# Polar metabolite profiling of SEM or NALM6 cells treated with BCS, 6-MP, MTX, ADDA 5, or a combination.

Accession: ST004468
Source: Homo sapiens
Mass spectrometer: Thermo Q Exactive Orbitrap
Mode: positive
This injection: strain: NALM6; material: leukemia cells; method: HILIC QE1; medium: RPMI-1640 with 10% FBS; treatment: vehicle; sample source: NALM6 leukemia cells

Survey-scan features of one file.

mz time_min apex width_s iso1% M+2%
135.055 8.24 9.1e4 11 - -
110.027 8.27 6.3e5 24 - -
144.982 8.27 6.1e5 24 - -
277.102 8.27 5.0e5 22 - -
219.061 8.27 4.8e5 14 - -
201.050 8.27 4.7e5 21 - -
131.047 8.27 4.7e5 16 - -
234.060 8.27 4.6e5 42 - -
463.119 8.27 4.1e5 13 - -
394.078 8.27 3.8e5 24 - -
259.092 8.27 3.5e5 43 - -
389.011 8.27 3.0e5 18 - -
216.050 8.27 2.1e5 22 - -
351.103 8.27 2.1e5 19 - -
183.040 8.27 2.1e5 32 - -
333.044 8.27 1.8e5 18 - -
85.076 8.27 1.7e5 34 - -
456.058 8.27 1.6e5 24 - -
394.145 8.27 1.6e5 18 - -
349.087 8.27 1.6e5 21 - -
310.076 8.27 1.5e5 14 - -
102.074 8.27 1.1e5 18 - -
202.071 8.29 8.7e5 24 - -
351.055 8.29 7.0e5 21 - -
360.060 8.29 6.4e5 16 - -
381.113 8.29 5.3e5 18 - -
190.071 8.29 3.7e5 18 - -
265.102 8.29 3.7e5 21 - -
344.072 8.29 3.5e5 21 - -
147.124 8.29 3.4e5 19 - -
626.978 8.29 3.1e5 22 - -
384.076 8.29 2.6e5 18 - -
377.087 8.29 2.1e5 16 - -
301.114 8.29 1.9e5 11 - -
362.107 8.29 1.8e5 34 - -
200.184 8.29 1.6e5 47 - -
288.070 8.29 1.4e5 18 - -
426.124 8.29 1.4e5 18 - -
243.061 8.29 1.4e5 16 - -
228.232 8.29 1.2e5 31 - -
103.058 8.29 1.2e5 16 - -
366.066 8.29 1.1e5 14 - -
196.006 8.29 1.1e5 35 - -
95.013 8.32 3.1e5 21 - -
236.076 8.32 2.3e5 27 - -
139.074 8.32 1.6e5 35 - -
147.029 8.32 1.6e5 21 - -
159.028 8.32 1.3e5 16 - -
348.092 8.32 1.2e5 13 - -
179.027 8.32 1.2e5 11 - -
223.092 8.32 1.1e5 16 - -
151.050 8.32 9.6e4 21 - -
178.108 8.35 3.5e5 132 - -
337.031 8.35 1.7e5 14 - -
195.135 8.35 1.4e5 92 - -
197.103 8.35 1.1e5 16 - -
342.102 8.35 1.0e5 13 - -
378.083 8.37 8.0e5 19 15 -
194.066 8.37 6.1e5 19 - -
382.042 8.37 3.3e5 13 - -
517.129 8.37 3.1e5 10 - -
311.050 8.37 2.6e5 10 - -
267.061 8.37 2.4e5 14 - -
232.043 8.37 2.3e5 13 - -
332.097 8.37 2.2e5 13 - -
434.092 8.37 1.7e5 14 - -
377.029 8.37 1.6e5 16 - -
365.082 8.37 1.6e5 10 - -
363.103 8.37 1.4e5 14 - -
262.103 8.37 1.3e5 16 - -
417.113 8.37 1.1e5 19 - -
141.018 8.40 7.0e5 22 - -
351.043 8.40 5.0e5 10 - -
363.114 8.40 3.9e5 16 - -
272.087 8.40 3.8e5 14 - -
129.018 8.40 3.4e5 24 - -
318.080 8.40 2.5e5 26 - -
370.097 8.40 2.5e5 21 - -
199.021 8.40 2.3e5 10 - -
296.051 8.40 1.9e5 21 - -
376.134 8.40 1.6e5 21 - -
196.081 8.40 8.9e4 8 - -
206.066 8.43 9.3e5 18 - -
166.071 8.43 8.9e5 18 - -
291.082 8.43 8.2e5 18 - -
373.037 8.43 8.1e5 18 - -
303.082 8.43 7.7e5 10 - -
220.081 8.43 7.5e5 21 - -
215.066 8.43 7.0e5 18 - -
276.071 8.43 5.9e5 22 - -
266.087 8.43 5.8e5 19 - -
227.066 8.43 5.5e5 10 - -
165.087 8.43 5.3e5 10 - -
296.097 8.43 4.8e5 21 - -
393.102 8.43 4.6e5 16 - -
537.040 8.43 4.0e5 32 - -
238.092 8.43 4.0e5 16 - -
361.085 8.43 3.9e5 8 - -
386.092 8.43 3.9e5 19 - -
324.092 8.43 3.9e5 18 - -
334.124 8.43 3.5e5 14 - -
179.045 8.43 3.3e5 11 - -
197.055 8.43 3.2e5 19 - -
146.980 8.43 3.1e5 21 - -
316.064 8.43 3.0e5 13 - -
323.108 8.43 2.8e5 22 - -
493.110 8.43 2.7e5 13 - -
340.087 8.43 2.6e5 34 - -
421.108 8.43 2.6e5 53 - -
320.108 8.43 2.5e5 6 - -
287.087 8.43 2.5e5 26 - -
391.047 8.43 2.3e5 13 - -
375.040 8.43 2.3e5 18 - -
178.042 8.43 2.3e5 21 - -
113.023 8.43 2.2e5 26 - -
208.081 8.43 2.1e5 16 - -
308.097 8.43 2.0e5 16 - -
399.013 8.43 2.0e5 13 - -
322.113 8.43 1.9e5 11 - -
181.990 8.43 1.8e5 64 - -
344.097 8.43 1.8e5 51 - -
365.118 8.43 1.8e5 19 - -
352.087 8.43 1.8e5 19 - -
209.055 8.43 1.7e5 6 - -
346.112 8.43 1.7e5 21 - -
134.057 8.43 1.7e5 8 - -
261.108 8.43 1.7e5 21 - -
74.023 8.43 1.7e5 13 - -
350.119 8.43 1.6e5 26 - -
365.105 8.43 1.6e5 16 - -
350.108 8.43 1.5e5 13 - -
541.140 8.43 1.5e5 27 - -
322.095 8.43 1.5e5 8 - -
366.102 8.43 1.5e5 18 - -
271.092 8.43 1.5e5 14 - -
246.060 8.43 1.5e5 16 - -
235.092 8.43 1.4e5 13 - -
319.076 8.43 1.4e5 24 - -
199.071 8.43 1.4e5 32 - -
125.076 8.43 1.3e5 16 - -
267.083 8.43 1.2e5 6 - -
279.090 8.43 1.2e5 13 - -
452.103 8.43 1.2e5 10 - -
299.087 8.43 1.1e5 13 - -
393.113 8.43 9.7e4 11 - -
339.103 8.46 5.8e5 16 - -
364.123 8.46 4.8e5 21 - -
178.071 8.46 4.1e5 13 - -
88.039 8.46 3.7e5 11 - -
483.108 8.46 3.7e5 11 - -
306.081 8.46 2.9e5 24 - -
188.055 8.46 2.8e5 10 - -
224.076 8.46 2.2e5 19 - -
170.044 8.46 1.3e5 8 - -
261.071 8.46 1.2e5 19 - -
353.071 8.46 1.2e5 11 - -
104.070 8.48 9.0e5 22 - -
290.098 8.48 6.7e5 11 - -
508.109 8.48 2.8e5 13 - -
249.071 8.48 2.7e5 21 - -
87.044 8.48 2.1e5 13 - -
160.060 8.48 2.1e5 48 - -
386.118 8.48 1.8e5 32 - -
203.114 8.48 1.2e5 13 - -
72.068 8.51 6.5e5 26 - -
285.069 8.51 1.8e5 10 - -
219.069 8.51 1.3e5 26 - -
95.060 8.51 1.3e5 53 - -
246.108 8.51 1.1e5 11 - -
231.061 8.54 3.6e5 19 - -
252.107 8.54 3.5e5 13 - -
85.028 8.54 2.2e5 24 - -
407.129 8.54 1.9e5 56 - -
80.049 8.54 1.2e5 13 - -
91.723 8.56 1.7e5 32 - -
184.008 8.59 3.5e5 5 - -
163.050 8.59 2.5e5 35 - -
148.044 8.59 2.2e5 11 - -
200.055 8.59 1.5e5 50 - -
84.046 8.59 9.0e4 13 - -
184.057 8.62 9.6e5 10 - -
257.076 8.62 8.1e5 19 - -
184.086 8.62 7.7e5 10 - -
184.139 8.62 6.6e5 13 - -
389.120 8.62 6.2e5 10 - -
222.028 8.62 5.4e5 16 - -
172.060 8.62 4.0e5 31 - -
351.033 8.62 3.5e5 6 - -
166.026 8.62 3.3e5 11 - -
86.096 8.62 2.9e5 18 - -
377.118 8.62 1.9e5 31 - -
461.206 8.62 1.4e5 29 - -
323.080 8.62 1.2e5 23 - -
71.073 8.62 9.6e4 11 - -
302.098 8.64 6.4e5 21 - -
131.034 8.64 6.2e5 14 - -
98.984 8.64 4.3e5 21 - -
547.151 8.64 4.2e5 13 - -
148.050 8.64 3.9e5 18 - -
148.079 8.64 3.5e5 16 - -
148.012 8.64 3.4e5 18 - -
391.097 8.64 3.4e5 11 - -
232.092 8.64 1.7e5 21 - -
378.169 8.64 1.1e5 11 - -
184.006 8.67 5.8e5 14 - -
100.112 8.67 5.7e5 31 - -
184.060 8.67 5.5e5 19 - -
110.057 8.67 5.2e5 14 - -
184.089 8.67 4.9e5 18 - -
184.055 8.67 4.8e5 11 - -
399.129 8.67 3.6e5 8 - -
242.126 8.67 3.5e5 14 - -
150.076 8.67 2.5e5 14 - -
427.106 8.67 2.5e5 11 - -
181.060 8.67 2.2e5 53 - -
185.239 8.67 1.6e5 11 - -
384.114 8.67 1.5e5 8 - -
91.724 8.67 1.5e5 50 - -
152.016 8.67 1.4e5 22 - -
722.509 8.67 1.3e5 27 - -
118.050 8.67 1.0e5 51 - -
239.138 8.67 1.0e5 39 - -
120.102 8.70 9.6e5 21 - -
198.051 8.70 4.1e5 14 - -
102.091 8.70 3.9e5 21 - -
281.139 8.70 3.5e5 26 - -
143.056 8.70 2.5e5 19 - -
140.010 8.70 2.1e5 29 - -
203.062 8.70 2.0e5 32 - -
264.047 8.70 1.8e5 18 - -
187.080 8.70 1.7e5 26 - -
79.043 8.70 1.2e5 10 - -
350.156 8.70 1.2e5 8 - -
448.120 8.70 1.1e5 18 - -
238.044 8.72 2.6e5 10 - -
128.071 8.72 1.4e5 21 - -
135.080 8.72 1.3e5 53 - -
112.075 8.72 8.8e4 27 - -
461.358 8.75 2.1e5 23 - -
396.199 8.75 1.8e5 18 - -
240.107 8.75 1.6e5 14 - -
72.081 8.75 1.4e5 11 - -
214.090 8.75 1.4e5 21 - -
184.180 8.75 1.3e5 18 - -
350.071 8.78 9.3e5 18 20 -
111.091 8.78 7.3e5 23 - -
298.096 8.78 5.7e5 19 - -
113.107 8.78 5.2e5 26 - -
96.044 8.78 5.1e5 19 - -
518.256 8.78 4.7e5 16 39 -
184.141 8.78 3.3e5 16 - -
435.219 8.78 3.1e5 16 - -
438.221 8.78 2.9e5 19 - -
312.114 8.78 2.8e5 26 - -
721.505 8.78 2.8e5 21 - -
506.255 8.78 2.3e5 13 - -
660.146 8.78 2.3e5 23 - -
328.109 8.78 2.3e5 19 - -
386.162 8.78 1.5e5 18 - -
361.123 8.78 1.5e5 19 - -
251.185 8.78 1.3e5 18 - -
202.180 8.78 1.3e5 11 - -
294.115 8.78 1.2e5 23 - -
167.154 8.78 1.2e5 50 - -
90.091 8.78 1.2e5 45 - -
410.374 8.78 8.5e4 11 - -
237.108 8.80 4.4e5 16 - -
274.103 8.80 4.3e5 40 - -
345.105 8.80 4.0e5 10 - -
126.055 8.80 2.6e5 26 - -
786.599 8.80 2.5e5 19 - -
174.076 8.80 1.8e5 53 - -
179.081 8.80 1.8e5 32 - -
117.102 8.80 1.7e5 119 - -
154.061 8.80 1.7e5 35 - -
553.998 8.80 1.6e5 16 - -
340.027 8.80 1.4e5 21 - -
285.069 8.80 1.4e5 14 - -
239.148 8.80 1.4e5 21 - -
228.232 8.80 1.3e5 61 - -
270.060 8.80 1.3e5 22 - -
170.081 8.80 1.3e5 27 - -
283.078 8.80 1.2e5 16 - -
424.108 8.80 1.1e5 8 - -
376.134 8.80 9.4e4 13 - -
315.080 8.80 9.0e4 29 - -
337.017 8.80 9.0e4 11 - -
691.137 8.83 2.6e5 13 - -
176.055 8.83 2.1e5 43 - -
227.066 8.83 1.4e5 23 - -
115.039 8.83 1.4e5 21 - -
224.055 8.83 1.2e5 19 - -
420.319 8.83 1.0e5 13 - -
131.085 8.83 9.8e4 27 - -
120.044 8.86 2.2e5 185 - -
710.116 8.86 2.2e5 13 - -
543.024 8.86 2.1e5 10 - -
228.027 8.86 1.8e5 13 - -
164.067 8.86 1.7e5 14 - -
340.080 8.86 1.5e5 14 - -
145.049 8.86 1.4e5 18 - -
244.081 8.86 1.3e5 16 - -
312.092 8.86 9.8e4 16 - -
499.062 8.88 6.3e5 16 18 -
139.055 8.88 6.1e5 10 - -
234.097 8.88 5.8e5 18 - -
116.034 8.88 4.6e5 14 - -
689.137 8.88 3.5e5 13 - -
139.988 8.88 3.0e5 13 - -
437.092 8.88 2.8e5 18 - -
530.054 8.88 2.8e5 11 - -
74.023 8.88 2.6e5 16 - -
323.001 8.88 2.3e5 8 - -
311.050 8.88 2.3e5 14 - -
309.079 8.88 2.0e5 11 - -
441.059 8.88 1.7e5 24 - -
230.991 8.88 1.6e5 18 - -
147.055 8.88 1.4e5 56 - -
124.039 8.88 1.4e5 55 - -
141.983 8.88 1.4e5 11 - -
370.167 8.88 1.2e5 24 - -
181.014 8.88 1.2e5 18 - -
187.001 8.88 1.2e5 8 - -
477.116 8.88 1.2e5 8 - -
537.191 8.88 1.1e5 18 - -
176.139 8.88 1.1e5 13 - -
122.060 8.88 9.5e4 24 - -
328.123 8.88 9.1e4 8 - -
415.080 8.91 8.6e5 18 20 -
397.069 8.91 5.5e5 21 - -
433.091 8.91 5.3e5 18 - -
177.065 8.91 4.3e5 56 - -
413.064 8.91 4.2e5 16 - -
431.075 8.91 3.9e5 14 - -
463.118 8.91 3.7e5 18 - -
154.050 8.91 3.7e5 66 - -
560.078 8.91 3.4e5 14 - -
292.113 8.91 3.3e5 23 - -
981.142 8.91 3.3e5 10 36 -
475.094 8.91 3.3e5 11 26 -
379.059 8.91 2.4e5 13 - -
311.094 8.91 2.3e5 13 - -
454.118 8.91 2.2e5 14 - -
279.082 8.91 2.2e5 13 - -
376.026 8.91 2.1e5 14 - -
488.066 8.91 1.6e5 13 - -
205.191 8.91 1.5e5 24 - -
324.085 8.91 1.4e5 11 - -
168.069 8.91 1.1e5 19 - -
290.240 8.91 1.1e5 23 - -
223.071 8.91 1.1e5 14 - -
286.139 8.91 1.0e5 10 - -
155.045 8.94 2.7e5 128 - -
953.151 8.94 1.6e5 8 - -
493.075 8.94 1.5e5 19 - -
198.076 8.96 6.8e5 34 - -
261.071 8.96 5.3e5 11 - -
173.020 8.96 2.8e5 10 - -
149.082 8.96 2.7e5 45 - -
491.090 8.96 1.9e5 18 - -
336.139 8.96 1.7e5 18 - -
85.076 8.96 1.5e5 27 - -
351.043 8.96 1.2e5 21 - -
398.082 8.96 1.2e5 11 - -
135.055 8.96 1.1e5 24 - -
135.101 8.96 1.1e5 31 - -
124.123 8.99 3.5e5 16 - -
155.092 9.07 5.1e5 35 - -
124.049 9.07 4.7e5 10 - -
184.006 9.07 1.2e5 45 - -
123.446 9.07 1.2e5 13 - -
197.103 9.07 1.2e5 23 - -
134.060 9.07 1.1e5 18 - -
237.163 9.07 8.9e4 15 - -
256.093 9.10 4.5e5 40 - -
178.050 9.10 3.7e5 61 - -
152.034 9.10 2.2e5 150 - -
321.053 9.10 1.6e5 8 - -
350.015 9.10 1.5e5 8 - -
188.103 9.10 1.5e5 24 - -
448.048 9.10 1.2e5 11 - -
277.055 9.10 1.2e5 13 - -
152.070 9.10 1.2e5 26 - -
72.081 9.10 1.1e5 11 - -
251.185 9.10 1.0e5 14 - -
489.114 9.10 9.8e4 10 - -
89.071 9.10 9.4e4 14 - -
187.023 9.10 9.0e4 10 - -
270.044 9.10 8.5e4 16 - -
393.290 9.10 8.2e4 11 - -
376.134 9.10 7.3e4 13 - -
263.076 9.10 6.8e4 10 - -
161.082 9.15 1.2e5 10 - -
196.006 9.15 1.0e5 8 - -
410.373 9.15 8.9e4 13 - -
152.016 9.15 8.2e4 13 - -
212.043 9.18 1.6e5 11 - -
84.055 9.18 1.1e5 16 - -
192.067 9.18 1.0e5 14 - -
72.068 9.21 6.7e5 10 - -
